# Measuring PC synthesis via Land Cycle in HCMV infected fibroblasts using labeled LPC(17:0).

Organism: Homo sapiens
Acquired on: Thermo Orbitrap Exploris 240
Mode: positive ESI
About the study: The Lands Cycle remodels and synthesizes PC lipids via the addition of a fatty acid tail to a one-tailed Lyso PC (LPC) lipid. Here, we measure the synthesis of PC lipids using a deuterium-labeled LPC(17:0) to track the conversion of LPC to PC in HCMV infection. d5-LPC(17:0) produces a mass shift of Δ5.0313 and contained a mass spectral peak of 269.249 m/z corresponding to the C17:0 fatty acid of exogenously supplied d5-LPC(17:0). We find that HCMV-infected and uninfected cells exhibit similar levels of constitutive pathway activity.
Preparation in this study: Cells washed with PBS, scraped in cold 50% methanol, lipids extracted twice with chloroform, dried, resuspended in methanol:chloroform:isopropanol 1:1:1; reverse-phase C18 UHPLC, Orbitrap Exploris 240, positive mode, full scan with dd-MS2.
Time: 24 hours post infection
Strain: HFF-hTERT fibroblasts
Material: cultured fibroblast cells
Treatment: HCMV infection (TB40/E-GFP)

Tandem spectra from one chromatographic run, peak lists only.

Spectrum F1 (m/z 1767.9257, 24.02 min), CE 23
m/z = 1459.675 relInt = 100.0
m/z = 236.579 relInt = 87.4
m/z = 174.870 relInt = 84.4
m/z = 250.349 relInt = 83.1
m/z = 190.125 relInt = 82.0

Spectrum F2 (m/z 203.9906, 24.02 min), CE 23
m/z = 203.991 relInt = 100.0
m/z = 74.099 relInt = 12.6
m/z = 154.194 relInt = 10.9
m/z = 190.204 relInt = 10.8
m/z = 62.917 relInt = 10.2
m/z = 80.099 relInt = 10.0
m/z = 46.000 relInt = 9.5

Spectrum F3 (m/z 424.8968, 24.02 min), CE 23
m/z = 228.962 relInt = 100.0
m/z = 379.695 relInt = 45.5
m/z = 244.183 relInt = 41.4
m/z = 85.055 relInt = 41.3
m/z = 57.058 relInt = 40.4
m/z = 189.921 relInt = 38.5

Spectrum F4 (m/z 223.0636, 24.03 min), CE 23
m/z = 223.064 relInt = 100.0
m/z = 202.089 relInt = 39.2
m/z = 90.934 relInt = 20.0
m/z = 81.090 relInt = 20.0

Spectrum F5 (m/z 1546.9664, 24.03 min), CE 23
m/z = 572.038 relInt = 100.0
m/z = 683.528 relInt = 90.1
m/z = 355.107 relInt = 85.7
m/z = 1054.349 relInt = 84.5
m/z = 794.011 relInt = 82.5
m/z = 658.999 relInt = 80.5
m/z = 194.080 relInt = 78.8
m/z = 370.022 relInt = 78.4
m/z = 497.960 relInt = 78.3
m/z = 263.063 relInt = 77.8
m/z = 341.485 relInt = 76.8
m/z = 281.001 relInt = 72.9
m/z = 380.467 relInt = 72.4
m/z = 176.360 relInt = 65.4

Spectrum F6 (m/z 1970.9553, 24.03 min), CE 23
m/z = 202.089 relInt = 100.0
m/z = 537.076 relInt = 54.5
m/z = 357.323 relInt = 53.8
m/z = 240.610 relInt = 51.5
m/z = 499.648 relInt = 48.9
m/z = 196.226 relInt = 48.2
m/z = 370.325 relInt = 48.1
m/z = 151.750 relInt = 46.9
m/z = 206.073 relInt = 46.6
m/z = 320.915 relInt = 45.8

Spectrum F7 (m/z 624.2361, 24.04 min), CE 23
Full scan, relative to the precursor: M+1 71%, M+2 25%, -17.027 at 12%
m/z = 317.302 relInt = 100.0
m/z = 122.922 relInt = 86.0
m/z = 94.067 relInt = 81.6
m/z = 212.749 relInt = 75.9
m/z = 108.942 relInt = 74.7

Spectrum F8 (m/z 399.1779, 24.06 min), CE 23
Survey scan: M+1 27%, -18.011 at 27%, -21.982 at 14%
m/z = 399.178 relInt = 100.0
m/z = 242.183 relInt = 2.3
m/z = 240.278 relInt = 1.9
m/z = 50.071 relInt = 1.8

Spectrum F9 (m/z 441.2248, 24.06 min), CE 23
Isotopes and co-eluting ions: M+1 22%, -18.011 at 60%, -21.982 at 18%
m/z = 441.224 relInt = 100.0
m/z = 202.090 relInt = 6.5
m/z = 228.968 relInt = 4.1
m/z = 246.920 relInt = 3.6
m/z = 279.271 relInt = 3.6
m/z = 260.841 relInt = 3.3
m/z = 67.013 relInt = 3.3
m/z = 294.160 relInt = 3.1

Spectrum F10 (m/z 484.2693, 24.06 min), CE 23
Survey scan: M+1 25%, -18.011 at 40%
m/z = 202.078 relInt = 100.0
m/z = 484.276 relInt = 60.2
m/z = 369.774 relInt = 21.3
m/z = 406.953 relInt = 20.3
m/z = 138.138 relInt = 18.1
m/z = 131.829 relInt = 17.3
m/z = 59.039 relInt = 16.7

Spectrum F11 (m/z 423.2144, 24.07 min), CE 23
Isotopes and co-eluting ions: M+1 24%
m/z = 423.214 relInt = 100.0
m/z = 202.078 relInt = 40.5
m/z = 217.849 relInt = 6.7
m/z = 286.013 relInt = 6.4
m/z = 163.141 relInt = 6.1
m/z = 95.873 relInt = 5.9
m/z = 217.217 relInt = 5.9
m/z = 228.970 relInt = 5.8
m/z = 269.246 relInt = 5.7
m/z = 82.030 relInt = 5.6
m/z = 274.900 relInt = 5.6

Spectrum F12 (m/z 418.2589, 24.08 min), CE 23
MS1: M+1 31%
m/z = 202.078 relInt = 100.0
m/z = 350.892 relInt = 21.5
m/z = 59.795 relInt = 17.6
m/z = 64.321 relInt = 15.4
m/z = 103.399 relInt = 15.3
m/z = 101.842 relInt = 15.3
m/z = 101.853 relInt = 15.1
m/z = 68.685 relInt = 15.1
m/z = 64.716 relInt = 14.9
m/z = 73.516 relInt = 14.5
m/z = 247.585 relInt = 13.7

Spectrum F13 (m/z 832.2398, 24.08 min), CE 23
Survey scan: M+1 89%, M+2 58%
m/z = 355.070 relInt = 100.0
m/z = 202.078 relInt = 44.9
m/z = 299.062 relInt = 25.7
m/z = 415.037 relInt = 24.9
m/z = 429.088 relInt = 21.3
m/z = 221.085 relInt = 15.0
m/z = 149.044 relInt = 12.5
m/z = 298.828 relInt = 12.0
m/z = 458.363 relInt = 11.0
m/z = 281.051 relInt = 10.9
m/z = 707.435 relInt = 10.5
m/z = 421.921 relInt = 9.9
m/z = 156.885 relInt = 9.9
m/z = 150.174 relInt = 9.6
m/z = 517.530 relInt = 9.6
m/z = 708.857 relInt = 9.0
m/z = 114.878 relInt = 8.9
m/z = 231.217 relInt = 7.7

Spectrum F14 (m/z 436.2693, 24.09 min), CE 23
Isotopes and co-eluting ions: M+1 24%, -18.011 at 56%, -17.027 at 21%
m/z = 202.078 relInt = 100.0
m/z = 228.969 relInt = 20.8
m/z = 156.100 relInt = 20.4
m/z = 425.953 relInt = 18.0
m/z = 203.082 relInt = 17.9
m/z = 109.117 relInt = 17.8
m/z = 288.865 relInt = 17.1
m/z = 64.050 relInt = 16.6
m/z = 70.039 relInt = 15.3
m/z = 100.979 relInt = 14.4
m/z = 305.334 relInt = 14.3

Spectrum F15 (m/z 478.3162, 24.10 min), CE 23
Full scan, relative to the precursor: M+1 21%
m/z = 202.077 relInt = 100.0
m/z = 133.095 relInt = 20.2
m/z = 178.018 relInt = 18.3
m/z = 50.932 relInt = 18.3
m/z = 277.994 relInt = 17.8
m/z = 74.953 relInt = 17.7
m/z = 310.721 relInt = 17.5
m/z = 342.055 relInt = 17.5

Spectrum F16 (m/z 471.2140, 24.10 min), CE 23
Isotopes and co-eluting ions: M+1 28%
m/z = 471.215 relInt = 100.0
m/z = 202.078 relInt = 95.9
m/z = 67.908 relInt = 16.7
m/z = 60.940 relInt = 15.7
m/z = 436.449 relInt = 15.0
m/z = 223.926 relInt = 15.0
m/z = 147.916 relInt = 14.6
m/z = 347.395 relInt = 14.5
m/z = 61.991 relInt = 14.4
m/z = 83.990 relInt = 14.4

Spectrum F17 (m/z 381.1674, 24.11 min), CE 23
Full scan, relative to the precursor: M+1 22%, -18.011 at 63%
m/z = 381.167 relInt = 100.0
m/z = 125.036 relInt = 7.0
m/z = 84.937 relInt = 6.3
m/z = 307.222 relInt = 5.2

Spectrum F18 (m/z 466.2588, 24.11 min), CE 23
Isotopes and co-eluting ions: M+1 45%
m/z = 228.967 relInt = 100.0
m/z = 388.156 relInt = 66.2
m/z = 90.943 relInt = 66.1
m/z = 115.143 relInt = 63.4

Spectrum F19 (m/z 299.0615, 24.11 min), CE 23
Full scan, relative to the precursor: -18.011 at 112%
m/z = 229.364 relInt = 100.0
m/z = 95.425 relInt = 93.0
m/z = 269.286 relInt = 90.6
m/z = 62.284 relInt = 89.5
m/z = 84.416 relInt = 88.2
m/z = 125.484 relInt = 88.0

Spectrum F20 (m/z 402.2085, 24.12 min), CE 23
m/z = 216.274 relInt = 100.0
m/z = 213.574 relInt = 94.2
m/z = 53.851 relInt = 88.9
m/z = 173.768 relInt = 86.2

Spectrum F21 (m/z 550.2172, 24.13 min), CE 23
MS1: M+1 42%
m/z = 527.439 relInt = 100.0
m/z = 155.131 relInt = 95.1
m/z = 448.755 relInt = 92.3
m/z = 137.108 relInt = 85.4

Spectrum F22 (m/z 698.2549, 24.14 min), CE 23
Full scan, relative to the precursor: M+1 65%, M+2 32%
m/z = 228.969 relInt = 100.0
m/z = 295.105 relInt = 73.9
m/z = 369.123 relInt = 70.6
m/z = 453.853 relInt = 70.3
m/z = 176.950 relInt = 61.1
m/z = 152.847 relInt = 61.0
m/z = 209.886 relInt = 59.4
m/z = 136.154 relInt = 55.7

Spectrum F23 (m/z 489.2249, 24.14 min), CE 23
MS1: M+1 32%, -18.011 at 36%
m/z = 489.225 relInt = 100.0
m/z = 61.905 relInt = 6.4
m/z = 123.108 relInt = 5.3
m/z = 55.069 relInt = 5.3
m/z = 242.998 relInt = 5.2

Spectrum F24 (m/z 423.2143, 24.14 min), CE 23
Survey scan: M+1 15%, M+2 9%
m/z = 228.972 relInt = 100.0
m/z = 263.965 relInt = 92.4
m/z = 358.719 relInt = 88.0
m/z = 90.976 relInt = 79.7
m/z = 310.671 relInt = 74.1

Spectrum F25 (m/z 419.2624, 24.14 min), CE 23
m/z = 282.906 relInt = 100.0
m/z = 138.143 relInt = 76.7
m/z = 405.247 relInt = 76.2
m/z = 82.019 relInt = 72.9
m/z = 98.024 relInt = 71.0
m/z = 147.056 relInt = 65.9

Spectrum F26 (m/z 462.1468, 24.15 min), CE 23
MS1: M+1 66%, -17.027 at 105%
m/z = 284.805 relInt = 100.0
m/z = 127.059 relInt = 88.7
m/z = 429.939 relInt = 85.4
m/z = 442.143 relInt = 83.8
m/z = 85.931 relInt = 82.3
m/z = 101.889 relInt = 81.0

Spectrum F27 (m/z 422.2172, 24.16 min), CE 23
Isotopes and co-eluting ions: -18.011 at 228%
m/z = 61.506 relInt = 100.0
m/z = 77.126 relInt = 97.7
m/z = 117.290 relInt = 97.6
m/z = 79.534 relInt = 91.4
m/z = 201.069 relInt = 82.0
m/z = 98.936 relInt = 80.3
m/z = 202.319 relInt = 79.1
m/z = 73.554 relInt = 78.1

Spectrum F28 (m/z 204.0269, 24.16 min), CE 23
m/z = 204.027 relInt = 100.0
m/z = 202.089 relInt = 22.1
m/z = 97.094 relInt = 14.0
m/z = 114.896 relInt = 13.4
m/z = 47.935 relInt = 12.8
m/z = 151.851 relInt = 12.6
m/z = 131.992 relInt = 12.2

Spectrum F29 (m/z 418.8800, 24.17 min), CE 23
m/z = 228.968 relInt = 100.0
m/z = 202.089 relInt = 86.5
m/z = 351.192 relInt = 50.7
m/z = 401.145 relInt = 47.2
m/z = 86.919 relInt = 46.9
m/z = 357.013 relInt = 46.3

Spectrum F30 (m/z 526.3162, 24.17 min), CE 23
m/z = 70.075 relInt = 100.0
m/z = 195.060 relInt = 100.0
m/z = 164.960 relInt = 98.7
m/z = 265.841 relInt = 97.6
m/z = 464.182 relInt = 96.9
m/z = 346.019 relInt = 93.4
m/z = 103.007 relInt = 93.3
